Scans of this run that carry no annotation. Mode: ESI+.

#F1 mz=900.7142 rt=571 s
mass_to_charge = { 74.098, 183.810, 267.083, 340.291, 392.312, 478.034, 494.389, 499.280, 566.499, 584.578, 588.445, 603.985, 627.746, 764.410, 782.556, 785.629, 883.267, 900.709 };
h = { 0.029, 0.026, 0.033, 0.034, 0.061, 0.026, 0.043, 0.036, 0.036, 0.043, 0.034, 0.026, 0.032, 0.026, 0.032, 0.026, 0.026, 1.000 };

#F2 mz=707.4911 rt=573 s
mass_to_charge = { 45.048, 63.031, 101.883, 163.847, 214.121, 306.283, 349.722, 416.357, 424.225, 436.401, 448.737, 471.917, 543.349, 558.231, 650.411, 666.862, 677.824, 707.500 };
h = { 1.000, 0.048, 0.048, 0.048, 0.088, 0.051, 0.051, 0.055, 0.052, 0.049, 0.062, 0.056, 0.048, 0.055, 0.059, 0.058, 0.062, 0.209 };

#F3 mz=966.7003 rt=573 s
mass_to_charge = { 69.958, 102.103, 133.054, 199.034, 237.268, 260.209, 281.265, 362.447, 435.968, 472.316, 529.143, 535.570, 549.934, 583.286, 588.086, 839.301, 855.490, 966.702 };
h = { 0.044, 0.031, 0.039, 0.034, 0.034, 0.036, 0.036, 0.033, 0.036, 0.033, 0.041, 0.038, 0.042, 0.039, 0.060, 0.044, 0.034, 1.000 };

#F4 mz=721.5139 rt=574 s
mass_to_charge = { 49.905, 59.060, 60.082, 217.253, 397.275, 410.995, 565.451, 607.136, 608.454, 608.695, 613.461, 614.209, 615.108, 620.128, 635.846, 704.717, 704.888, 708.094 };
h = { 0.104, 1.000, 0.495, 0.133, 0.575, 0.145, 0.109, 0.099, 0.159, 0.096, 0.097, 0.104, 0.164, 0.097, 0.096, 0.236, 0.133, 0.103 };

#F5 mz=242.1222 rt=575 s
mass_to_charge = { 43.019, 78.982, 83.974, 93.055, 95.931, 99.991, 106.064, 143.185, 144.894, 186.063, 200.067 };
h = { 0.126, 0.070, 0.035, 0.200, 0.035, 0.087, 1.000, 0.038, 0.052, 0.063, 0.075 };

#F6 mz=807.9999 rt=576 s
mass_to_charge = { 88.959, 107.114, 169.850, 233.865, 291.263, 314.266, 357.945, 383.680, 460.347, 478.265, 502.687, 529.408, 539.246, 564.328, 577.199, 777.005, 783.618, 808.000 };
h = { 0.103, 0.072, 0.058, 0.056, 0.068, 0.057, 0.062, 0.062, 0.066, 0.056, 0.073, 0.072, 0.062, 0.057, 0.077, 0.060, 0.056, 1.000 };

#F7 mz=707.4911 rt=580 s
mass_to_charge = { 45.046, 71.088, 143.969, 183.215, 189.936, 199.172, 201.995, 228.781, 253.178, 257.142, 300.182, 321.867, 351.250, 382.376, 515.061, 524.337, 551.341, 593.347 };
h = { 1.000, 0.074, 0.063, 0.070, 0.155, 0.063, 0.082, 0.072, 0.060, 0.060, 0.064, 0.061, 0.059, 0.063, 0.064, 0.059, 0.067, 0.118 };

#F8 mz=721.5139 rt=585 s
mass_to_charge = { 59.061, 141.889, 141.957, 222.825, 283.009, 283.177, 347.323, 347.381, 397.288, 397.358, 398.774, 453.367, 495.260, 547.642, 551.346, 663.448, 693.980, 715.742 };
h = { 1.000, 0.063, 0.060, 0.046, 0.113, 0.087, 0.222, 0.067, 0.125, 0.054, 0.054, 0.158, 0.080, 0.044, 0.056, 0.061, 0.096, 0.049 };

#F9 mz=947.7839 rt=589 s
mass_to_charge = { 45.043, 121.094, 201.171, 203.178, 203.209, 263.228, 287.240, 315.259, 391.296, 599.498, 600.508, 601.500, 623.514, 625.517, 626.501, 649.509, 929.764, 930.760 };
h = { 0.349, 0.345, 0.262, 0.604, 0.226, 0.398, 0.412, 0.165, 0.204, 0.354, 0.397, 0.356, 0.363, 1.000, 0.219, 0.246, 0.303, 0.184 };

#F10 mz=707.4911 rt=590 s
mass_to_charge = { 45.047, 153.016, 167.196, 177.059, 223.005, 251.308, 347.001, 489.232, 509.173, 522.872, 573.932, 603.449, 607.080, 607.394, 612.719, 640.109, 663.454, 663.517 };
h = { 1.000, 0.043, 0.068, 0.068, 0.048, 0.041, 0.055, 0.041, 0.046, 0.042, 0.045, 0.047, 0.041, 0.083, 0.061, 0.052, 0.158, 0.068 };

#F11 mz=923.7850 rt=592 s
mass_to_charge = { 45.044, 69.068, 80.057, 97.067, 120.083, 121.099, 133.099, 204.181, 215.167, 215.199, 269.218, 413.330, 445.136, 576.503, 606.535, 625.523, 633.313, 791.000 };
h = { 0.846, 0.687, 0.510, 0.387, 0.515, 0.832, 0.580, 0.453, 0.532, 0.545, 0.494, 0.598, 0.510, 1.000, 0.400, 0.835, 0.408, 0.499 };

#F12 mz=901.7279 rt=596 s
mass_to_charge = { 131.088, 304.768, 328.212, 337.280, 433.274, 523.556, 563.716, 601.504, 619.460, 621.481, 623.524, 647.472, 651.572, 674.303, 769.103, 844.792, 897.356, 901.729 };
h = { 0.026, 0.016, 0.015, 0.025, 0.019, 0.025, 0.030, 0.017, 0.024, 0.033, 0.033, 0.034, 0.018, 0.014, 0.015, 0.014, 0.014, 1.000 };

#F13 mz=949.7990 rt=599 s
mass_to_charge = { 45.048, 45.067, 79.050, 111.079, 123.115, 125.093, 133.092, 148.119, 177.126, 201.163, 263.220, 591.003, 599.496, 626.526, 651.539, 652.523, 656.414, 932.792 };
h = { 1.000, 0.197, 0.165, 0.232, 0.481, 0.219, 0.168, 0.216, 0.410, 0.344, 0.261, 0.173, 0.299, 0.370, 0.756, 0.350, 0.180, 0.288 };

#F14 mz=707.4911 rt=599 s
mass_to_charge = { 45.046, 45.067, 83.085, 146.850, 230.088, 273.200, 286.051, 402.837, 452.347, 513.954, 535.904, 568.942, 577.117, 579.645, 646.785, 690.370, 701.035, 707.491 };
h = { 1.000, 0.249, 0.149, 0.084, 0.095, 0.073, 0.073, 0.073, 0.070, 0.078, 0.073, 0.120, 0.106, 0.074, 0.150, 0.171, 0.120, 0.510 };

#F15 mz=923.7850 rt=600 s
mass_to_charge = { 45.047, 81.072, 83.085, 97.098, 109.098, 203.178, 269.224, 270.223, 287.238, 337.267, 339.290, 575.513, 601.515, 602.528, 623.499, 624.506, 625.521, 626.514 };
h = { 0.253, 0.121, 0.225, 0.108, 0.125, 0.148, 0.222, 0.118, 0.135, 0.139, 0.293, 0.132, 1.000, 0.381, 0.249, 0.232, 0.238, 0.128 };

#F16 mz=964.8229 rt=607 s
mass_to_charge = { 59.060, 60.079, 205.825, 218.779, 221.029, 237.162, 286.216, 350.138, 363.845, 370.286, 587.651, 623.508, 641.542, 657.139, 665.040, 674.366, 677.675, 894.240 };
h = { 1.000, 0.192, 0.080, 0.080, 0.085, 0.080, 0.156, 0.098, 0.095, 0.161, 0.101, 0.101, 0.106, 0.091, 0.160, 0.087, 0.080, 0.123 };

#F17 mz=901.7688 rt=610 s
mass_to_charge = { 45.045, 57.069, 67.062, 69.073, 81.073, 111.113, 119.084, 165.169, 319.266, 320.257, 599.506, 600.508, 601.507, 602.512, 602.629, 603.527, 604.527, 883.765 };
h = { 0.309, 0.072, 0.084, 0.105, 0.094, 0.065, 0.071, 0.137, 0.077, 0.075, 0.217, 0.474, 0.570, 1.000, 0.154, 0.797, 0.159, 0.081 };

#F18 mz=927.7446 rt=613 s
mass_to_charge = { 109.106, 121.050, 123.111, 166.802, 472.928, 508.214, 528.791, 530.797, 578.497, 585.563, 597.474, 628.526, 630.495, 631.580, 651.687, 808.000, 837.956, 927.745 };
h = { 0.100, 0.185, 0.081, 0.062, 0.032, 0.033, 0.055, 0.072, 0.048, 0.046, 0.048, 0.079, 0.038, 0.036, 0.032, 0.162, 0.038, 1.000 };

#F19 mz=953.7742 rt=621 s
mass_to_charge = { 45.046, 81.071, 145.096, 185.129, 267.247, 316.263, 327.838, 393.930, 545.506, 579.510, 601.502, 603.534, 649.524, 653.525, 654.543, 655.555, 707.328, 708.588 };
h = { 1.000, 0.203, 0.237, 0.175, 0.194, 0.182, 0.163, 0.154, 0.265, 0.153, 0.175, 0.245, 0.155, 0.210, 0.232, 0.352, 0.317, 0.187 };

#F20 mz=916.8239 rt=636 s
mass_to_charge = { 42.037, 59.061, 60.082, 127.903, 154.950, 213.121, 311.015, 322.919, 433.165, 494.390, 553.708, 569.937, 593.011, 600.041, 678.484, 690.234, 753.004, 753.651 };
h = { 0.084, 1.000, 0.683, 0.045, 0.033, 0.035, 0.047, 0.040, 0.100, 0.048, 0.033, 0.032, 0.034, 0.037, 0.037, 0.051, 0.032, 0.031 };

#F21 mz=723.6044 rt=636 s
mass_to_charge = { 59.051, 59.089, 121.103, 217.198, 244.845, 327.234, 327.321, 383.145, 400.391, 400.825, 412.172, 495.247, 577.877, 607.402, 608.404, 663.470, 664.450, 723.608 };
h = { 0.097, 0.034, 0.046, 0.037, 0.047, 0.224, 0.034, 0.039, 0.048, 0.035, 0.047, 0.043, 0.035, 0.191, 0.077, 0.123, 0.038, 1.000 };

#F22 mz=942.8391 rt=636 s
mass_to_charge = { 59.062, 60.079, 96.053, 112.074, 149.088, 249.799, 271.727, 276.715, 367.837, 500.463, 528.880, 542.788, 584.761, 696.189, 735.688, 752.884, 772.676, 918.548 };
h = { 1.000, 0.130, 0.112, 0.101, 0.164, 0.084, 0.082, 0.072, 0.073, 0.079, 0.072, 0.135, 0.075, 0.295, 0.076, 0.109, 0.076, 0.079 };

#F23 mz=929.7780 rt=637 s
mass_to_charge = { 45.047, 95.087, 121.056, 122.114, 148.127, 261.210, 528.767, 603.498, 604.535, 628.539, 629.549, 630.559, 665.868, 759.922, 776.030, 808.959, 873.325, 897.439 };
h = { 1.000, 0.097, 0.426, 0.095, 0.566, 0.127, 0.100, 0.105, 0.289, 0.299, 0.575, 0.173, 0.095, 0.136, 0.098, 0.153, 0.182, 0.114 };

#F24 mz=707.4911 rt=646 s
mass_to_charge = { 45.044, 45.073, 95.083, 99.107, 207.022, 254.725, 260.904, 267.101, 281.281, 338.853, 412.953, 499.293, 551.325, 605.143, 624.396, 625.317, 625.445, 672.496 };
h = { 1.000, 0.083, 0.061, 0.061, 0.075, 0.074, 0.069, 0.069, 0.060, 0.062, 0.069, 0.060, 0.131, 0.065, 0.062, 0.106, 0.093, 0.065 };

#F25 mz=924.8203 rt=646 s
mass_to_charge = { 69.036, 109.885, 111.067, 117.105, 137.128, 267.270, 377.299, 577.522, 619.513, 623.522, 627.529, 633.270, 651.545, 656.320, 709.515, 758.811, 881.816, 889.817 };
h = { 0.181, 0.142, 0.248, 0.213, 0.126, 0.145, 0.116, 0.434, 0.314, 0.181, 0.145, 0.117, 1.000, 0.140, 0.208, 0.111, 0.290, 0.260 };

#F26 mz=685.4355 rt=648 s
mass_to_charge = { 98.009, 197.085, 231.989, 247.850, 259.857, 316.837, 349.035, 354.280, 400.328, 422.991, 479.257, 518.038, 544.689, 545.534, 561.814, 596.583, 602.222, 685.442 };
h = { 0.048, 0.050, 0.056, 0.040, 0.044, 0.040, 0.040, 0.039, 0.041, 0.040, 0.044, 0.041, 0.041, 0.043, 0.108, 0.044, 0.044, 1.000 };

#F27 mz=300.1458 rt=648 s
mass_to_charge = { 45.031, 51.024, 65.931, 67.053, 79.052, 89.062, 90.966, 90.991, 93.056, 106.066, 119.003, 137.005, 137.024, 137.996, 144.970, 183.015, 278.188, 300.148 };
h = { 0.045, 0.077, 0.044, 0.098, 0.085, 0.097, 0.062, 0.041, 1.000, 0.569, 0.084, 0.081, 0.058, 0.041, 0.036, 0.150, 0.040, 0.126 };

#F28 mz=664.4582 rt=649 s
mass_to_charge = { 108.852, 141.062, 251.060, 254.284, 321.252, 439.201, 439.791, 440.216, 495.272, 496.265, 496.383, 551.326, 552.335, 552.493, 607.381, 608.387, 608.504, 664.460 };
h = { 0.070, 0.125, 0.067, 0.074, 0.071, 0.075, 0.064, 0.083, 0.348, 0.575, 0.076, 0.702, 1.000, 0.064, 0.140, 0.944, 0.087, 0.271 };

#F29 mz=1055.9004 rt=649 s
mass_to_charge = { 143.089, 367.110, 393.213, 421.195, 431.285, 432.238, 461.332, 477.269, 487.310, 533.326, 533.406, 564.763, 601.490, 701.558, 701.621, 757.615, 785.608, 786.611 };
h = { 0.071, 0.093, 0.095, 0.119, 0.132, 0.090, 0.186, 0.287, 0.081, 0.291, 0.070, 0.084, 0.104, 0.092, 0.071, 0.486, 1.000, 0.120 };

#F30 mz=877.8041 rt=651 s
mass_to_charge = { 55.054, 69.068, 81.070, 83.084, 95.083, 107.080, 123.116, 239.235, 265.249, 266.256, 577.516, 578.522, 578.719, 579.532, 603.529, 604.538, 604.670, 877.815 };
h = { 0.030, 0.024, 0.039, 0.033, 0.044, 0.023, 0.031, 0.028, 0.057, 0.027, 1.000, 0.636, 0.025, 0.022, 0.500, 0.377, 0.034, 0.040 };

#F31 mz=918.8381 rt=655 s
mass_to_charge = { 45.045, 59.060, 60.082, 88.001, 136.893, 142.182, 174.019, 226.288, 296.184, 332.129, 378.293, 378.338, 403.460, 690.989, 743.575, 894.347, 909.901, 914.019 };
h = { 0.044, 1.000, 0.317, 0.038, 0.034, 0.089, 0.037, 0.036, 0.033, 0.039, 0.086, 0.048, 0.039, 0.037, 0.033, 0.041, 0.037, 0.034 };

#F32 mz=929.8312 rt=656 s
mass_to_charge = { 45.045, 55.055, 263.239, 266.252, 293.282, 601.512, 602.523, 603.535, 604.535, 629.548, 629.635, 630.554, 631.568, 632.562, 785.420, 807.973, 896.033, 929.829 };
h = { 0.277, 0.151, 0.177, 0.241, 0.209, 1.000, 0.231, 0.243, 0.215, 0.516, 0.162, 0.948, 0.625, 0.574, 0.150, 0.153, 0.158, 0.558 };

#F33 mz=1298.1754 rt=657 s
mass_to_charge = { 263.900, 305.234, 449.443, 578.276, 639.341, 640.401, 647.575, 648.599, 673.586, 674.032, 674.196, 674.301, 674.611, 674.843, 677.571, 678.313, 734.098, 1087.039 };
h = { 0.017, 0.044, 0.016, 0.014, 0.014, 0.014, 0.125, 0.014, 1.000, 0.026, 0.039, 0.023, 0.102, 0.017, 0.015, 0.044, 0.015, 0.015 };

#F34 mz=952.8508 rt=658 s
mass_to_charge = { 81.032, 81.058, 85.100, 95.080, 111.048, 119.158, 349.277, 371.275, 377.313, 605.545, 605.593, 625.364, 631.577, 651.552, 652.553, 679.571, 781.159, 917.820 };
h = { 0.133, 0.101, 0.106, 0.107, 0.402, 0.104, 0.257, 0.115, 0.238, 0.247, 0.119, 0.107, 0.101, 1.000, 0.199, 0.594, 0.121, 0.336 };

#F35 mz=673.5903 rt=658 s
mass_to_charge = { 58.978, 72.102, 122.123, 256.736, 301.915, 305.253, 343.072, 371.713, 454.202, 454.903, 472.653, 483.959, 485.806, 547.010, 584.733, 612.399, 627.084, 673.596 };
h = { 0.126, 0.160, 0.095, 0.115, 0.111, 0.456, 0.098, 0.088, 0.094, 0.095, 0.108, 0.101, 0.111, 0.135, 0.098, 0.103, 0.108, 1.000 };

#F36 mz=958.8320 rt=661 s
mass_to_charge = { 46.976, 66.011, 195.182, 222.767, 252.932, 306.977, 334.777, 408.948, 423.407, 506.403, 624.582, 647.345, 654.618, 654.729, 661.091, 842.188, 948.286, 958.819 };
h = { 0.060, 0.093, 0.114, 0.135, 0.064, 0.076, 0.081, 0.062, 0.103, 0.099, 0.156, 0.313, 0.391, 0.110, 0.062, 0.070, 0.069, 1.000 };

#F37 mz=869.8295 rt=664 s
mass_to_charge = { 69.064, 83.084, 257.967, 380.211, 501.787, 510.744, 510.941, 511.000, 582.544, 582.677, 583.543, 584.556, 644.784, 720.413, 741.119, 827.409, 837.145, 852.805 };
h = { 0.028, 0.104, 0.028, 0.029, 0.038, 0.374, 0.077, 0.038, 1.000, 0.074, 0.098, 0.338, 0.029, 0.036, 0.031, 0.038, 0.033, 0.029 };

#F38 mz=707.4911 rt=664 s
mass_to_charge = { 45.046, 74.874, 161.855, 200.064, 249.038, 260.829, 344.852, 369.919, 369.965, 370.219, 484.350, 569.476, 575.918, 576.000, 576.080, 576.125, 663.438, 663.518 };
h = { 1.000, 0.074, 0.061, 0.121, 0.057, 0.060, 0.078, 0.082, 0.061, 0.064, 0.093, 0.083, 0.533, 0.101, 0.066, 0.062, 0.199, 0.149 };

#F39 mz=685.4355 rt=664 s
mass_to_charge = { 44.977, 89.066, 133.084, 133.125, 260.292, 269.953, 270.033, 289.345, 347.306, 365.702, 420.808, 470.819, 491.535, 513.185, 522.487, 529.685, 562.065, 685.429 };
h = { 0.031, 0.069, 0.289, 0.048, 0.036, 0.033, 0.041, 0.068, 0.033, 0.033, 0.071, 0.044, 0.116, 0.039, 0.036, 0.033, 0.031, 1.000 };

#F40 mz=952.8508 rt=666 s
mass_to_charge = { 41.041, 92.072, 111.046, 151.146, 286.148, 349.156, 349.281, 400.823, 651.559, 651.724, 652.575, 679.574, 679.651, 680.556, 680.613, 917.821, 917.981, 918.812 };
h = { 0.137, 0.166, 0.143, 0.151, 0.135, 0.105, 0.168, 0.120, 1.000, 0.129, 0.111, 0.556, 0.190, 0.398, 0.115, 0.564, 0.106, 0.104 };

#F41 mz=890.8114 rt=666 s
mass_to_charge = { 45.047, 45.066, 83.091, 230.190, 560.935, 563.672, 589.501, 591.527, 591.581, 592.543, 593.544, 603.535, 605.553, 606.165, 617.550, 617.657, 633.415, 873.820 };
h = { 0.543, 0.296, 0.321, 0.186, 0.163, 0.186, 0.317, 1.000, 0.318, 0.368, 0.352, 0.605, 0.465, 0.177, 0.778, 0.176, 0.187, 0.280 };

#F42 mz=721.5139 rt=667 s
mass_to_charge = { 59.062, 198.034, 234.901, 276.829, 308.377, 313.248, 351.939, 352.704, 397.283, 405.135, 476.182, 488.494, 510.755, 527.982, 533.340, 599.197, 607.392, 663.441 };
h = { 1.000, 0.038, 0.038, 0.035, 0.038, 0.037, 0.043, 0.035, 0.174, 0.040, 0.035, 0.041, 0.053, 0.048, 0.045, 0.039, 0.048, 0.051 };

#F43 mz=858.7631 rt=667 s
mass_to_charge = { 281.841, 377.740, 478.214, 489.458, 515.387, 517.581, 558.789, 566.296, 570.938, 586.707, 601.503, 601.553, 602.512, 602.560, 615.634, 646.917, 849.638, 858.757 };
h = { 0.029, 0.027, 0.028, 0.029, 0.033, 0.028, 0.032, 0.029, 0.040, 0.043, 0.041, 0.036, 0.059, 0.030, 0.031, 0.029, 0.045, 1.000 };

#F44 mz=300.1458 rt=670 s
mass_to_charge = { 69.071, 80.048, 92.047, 93.054, 101.947, 102.915, 106.066, 119.127, 147.029, 169.110, 176.839, 204.928, 219.204, 253.233, 255.166, 264.126, 264.166, 267.092 };
h = { 0.046, 0.070, 0.091, 0.336, 0.045, 0.062, 1.000, 0.055, 0.123, 0.051, 0.072, 0.045, 0.046, 0.046, 0.059, 0.325, 0.054, 0.048 };

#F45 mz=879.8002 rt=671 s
mass_to_charge = { 52.033, 81.070, 161.139, 181.233, 204.213, 258.988, 311.239, 317.298, 407.420, 466.729, 568.333, 577.504, 579.590, 580.533, 604.526, 673.248, 785.792, 838.476 };
h = { 0.333, 0.827, 0.311, 0.348, 0.393, 0.363, 0.310, 0.337, 0.499, 0.318, 0.412, 1.000, 0.567, 0.366, 0.690, 0.337, 0.344, 0.338 };

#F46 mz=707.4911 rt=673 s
mass_to_charge = { 45.046, 79.986, 86.910, 157.990, 163.055, 185.928, 290.969, 326.864, 354.152, 435.789, 504.195, 545.883, 610.198, 630.485, 648.524, 657.688, 662.643, 663.461 };
h = { 1.000, 0.063, 0.056, 0.056, 0.059, 0.073, 0.071, 0.063, 0.068, 0.067, 0.143, 0.057, 0.055, 0.098, 0.059, 0.076, 0.059, 0.162 };

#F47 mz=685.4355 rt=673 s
mass_to_charge = { 64.032, 89.063, 135.036, 174.101, 301.905, 323.838, 333.062, 372.726, 409.203, 446.672, 471.194, 533.672, 570.650, 588.752, 654.873, 666.982, 669.155, 685.429 };
h = { 0.033, 0.066, 0.072, 0.060, 0.034, 0.038, 0.034, 0.105, 0.032, 0.038, 0.034, 0.031, 0.031, 0.031, 0.041, 0.033, 0.033, 1.000 };

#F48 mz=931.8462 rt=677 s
mass_to_charge = { 45.044, 57.065, 95.088, 109.096, 294.280, 547.489, 575.502, 603.534, 604.517, 604.565, 629.530, 631.566, 632.570, 632.635, 633.589, 657.576, 749.556, 896.933 };
h = { 0.588, 0.193, 0.158, 0.196, 0.092, 0.109, 0.133, 0.515, 0.352, 0.255, 0.279, 1.000, 0.634, 0.123, 0.102, 0.136, 0.136, 0.134 };

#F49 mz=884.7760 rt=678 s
mass_to_charge = { 41.045, 41.067, 69.078, 135.122, 137.128, 265.115, 299.266, 319.933, 322.342, 579.369, 597.553, 600.494, 600.551, 605.269, 616.529, 627.534, 880.542, 884.768 };
h = { 0.070, 0.029, 0.035, 0.034, 0.072, 0.073, 0.088, 0.030, 0.029, 0.030, 0.065, 0.038, 0.037, 0.032, 0.028, 0.037, 0.038, 1.000 };

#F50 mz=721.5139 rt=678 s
mass_to_charge = { 42.035, 56.035, 59.062, 59.918, 203.793, 207.990, 221.250, 237.282, 306.203, 337.297, 339.656, 347.280, 397.270, 397.314, 505.331, 551.602, 556.196, 575.557 };
h = { 0.104, 0.041, 1.000, 0.041, 0.108, 0.058, 0.042, 0.041, 0.044, 0.103, 0.046, 0.076, 0.319, 0.134, 0.068, 0.068, 0.049, 0.042 };

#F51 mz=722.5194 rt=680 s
mass_to_charge = { 59.060, 59.088, 60.086, 133.099, 266.856, 310.342, 324.877, 336.867, 350.915, 397.277, 397.337, 551.361, 566.691, 573.651, 607.407, 663.428, 663.481, 691.442 };
h = { 1.000, 0.098, 0.162, 0.173, 0.112, 0.173, 0.144, 0.111, 0.343, 0.305, 0.182, 0.175, 0.118, 0.160, 0.141, 0.180, 0.148, 0.118 };

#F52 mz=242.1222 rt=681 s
mass_to_charge = { 44.057, 51.023, 51.042, 51.080, 62.896, 81.037, 81.077, 93.051, 106.065, 134.044, 226.742 };
h = { 0.101, 0.303, 0.081, 0.069, 0.175, 0.273, 0.077, 0.224, 1.000, 0.069, 0.071 };

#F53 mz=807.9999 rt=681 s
mass_to_charge = { 252.073, 257.022, 285.876, 293.098, 407.776, 407.810, 408.909, 451.004, 473.478, 477.499, 498.808, 508.862, 523.018, 563.985, 617.142, 797.849, 799.686, 808.000 };
h = { 0.064, 0.078, 0.078, 0.067, 0.146, 0.124, 0.121, 0.062, 0.062, 0.062, 0.124, 0.074, 0.062, 0.068, 0.073, 0.068, 0.089, 1.000 };

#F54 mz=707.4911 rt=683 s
mass_to_charge = { 45.046, 54.071, 190.085, 337.288, 344.416, 376.323, 377.025, 400.682, 495.246, 502.688, 507.890, 527.691, 594.536, 595.187, 607.404, 637.686, 663.450, 700.422 };
h = { 1.000, 0.058, 0.051, 0.076, 0.073, 0.050, 0.060, 0.074, 0.090, 0.081, 0.065, 0.057, 0.050, 0.056, 0.119, 0.061, 0.059, 0.087 };

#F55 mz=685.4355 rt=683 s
mass_to_charge = { 202.950, 217.786, 248.891, 291.018, 325.048, 383.762, 400.179, 412.766, 453.275, 527.963, 551.509, 574.938, 606.627, 639.297, 648.129, 662.110, 670.197, 685.440 };
h = { 0.032, 0.034, 0.038, 0.051, 0.031, 0.034, 0.121, 0.059, 0.037, 0.038, 0.050, 0.032, 0.048, 0.034, 0.034, 0.034, 0.031, 1.000 };

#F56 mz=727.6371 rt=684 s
mass_to_charge = { 91.055, 183.234, 224.190, 325.328, 336.834, 359.276, 359.936, 361.301, 361.366, 367.341, 408.390, 463.421, 486.591, 621.330, 650.500, 686.420, 724.357, 727.640 };
h = { 0.069, 0.069, 0.064, 0.061, 0.108, 0.073, 0.068, 0.136, 0.060, 0.073, 0.068, 0.095, 0.069, 0.069, 0.059, 0.138, 0.060, 1.000 };

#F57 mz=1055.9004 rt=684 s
mass_to_charge = { 175.115, 184.065, 184.084, 342.786, 387.275, 431.244, 477.260, 533.327, 545.453, 724.388, 730.895, 757.603, 757.682, 785.598, 786.622, 929.330, 968.471, 1028.499 };
h = { 0.122, 0.089, 0.073, 0.077, 0.088, 0.111, 0.324, 0.202, 0.095, 0.080, 0.106, 0.747, 0.117, 1.000, 0.108, 0.107, 0.081, 0.077 };

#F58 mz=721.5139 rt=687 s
mass_to_charge = { 59.061, 59.963, 67.025, 135.113, 208.131, 216.207, 231.779, 397.272, 405.147, 423.821, 440.442, 446.444, 462.359, 551.333, 560.774, 565.598, 641.770, 717.460 };
h = { 1.000, 0.059, 0.088, 0.061, 0.053, 0.038, 0.038, 0.106, 0.035, 0.037, 0.045, 0.047, 0.035, 0.041, 0.036, 0.048, 0.040, 0.084 };

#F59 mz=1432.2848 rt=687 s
mass_to_charge = { 129.872, 154.163, 318.965, 320.160, 344.681, 434.519, 470.845, 491.854, 641.105, 727.636, 727.888, 728.634, 728.691, 734.395, 736.795, 929.155, 938.282, 972.277 };
h = { 0.054, 0.177, 0.050, 0.075, 0.052, 0.060, 0.084, 0.229, 0.070, 1.000, 0.052, 0.053, 0.055, 0.066, 0.057, 0.051, 0.055, 0.077 };

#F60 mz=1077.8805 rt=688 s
mass_to_charge = { 50.949, 97.882, 175.953, 389.338, 469.736, 546.084, 704.477, 722.426, 736.726, 736.782, 745.494, 812.405, 857.914, 867.650, 877.235, 1043.765, 1043.863, 1077.876 };
h = { 0.083, 0.070, 0.069, 0.080, 0.081, 0.070, 0.081, 0.071, 0.223, 0.116, 0.126, 0.080, 0.069, 0.077, 0.069, 0.153, 0.092, 1.000 };

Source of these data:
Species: Rattus norvegicus
Group: pooled sample per diet group
Treatment: resistant starch (high-amylose starch)
Method: lipidomics CSH MS/MS positive
Material: plasma
Data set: Metabolomics Workbench ST000343 - GNPS - Modification of metabolites by gut microbiota in response to diet
Repository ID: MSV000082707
